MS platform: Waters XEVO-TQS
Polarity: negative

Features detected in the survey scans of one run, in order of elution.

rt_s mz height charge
233 254.798 7.2e6 -
233 61.643 7.0e6 -
233 282.774 5.2e6 -
233 449.725 4.4e6 -
233 119.137 3.7e6 -
233 479.555 1.9e6 -
233 267.025 1.9e6 -
233 283.670 1.8e6 -
233 118.881 1.7e6 -
233 253.261 1.5e6 -
233 451.582 1.4e6 -
233 157.295 1.3e6 -
233 147.244 1.3e6 -
233 118.561 1.3e6 -
233 632.092 1.2e6 -
233 172.596 1.2e6 -
233 117.281 1.2e6 -
233 479.683 1.1e6 -
233 77.073 9.3e5 -
236 135.847 2.7e6 -
236 147.179 2.7e6 -
236 256.142 2.0e6 -
238 478.467 3.6e6 -
238 451.198 2.4e6 -
238 398.643 1.7e6 -
238 60.107 1.1e6 -
238 425.912 6.8e5 -
241 61.771 7.9e6 -
241 62.091 6.9e6 -
241 61.707 6.6e6 -
241 61.579 5.0e6 -
241 150.509 3.7e6 -
241 253.133 2.2e6 -
241 398.771 1.8e6 -
241 147.308 1.4e6 -
241 169.011 1.3e6 -
241 268.818 9.7e5 -
241 265.169 8.3e5 -
244 62.283 3.4e6 -
244 147.051 3.4e6 -
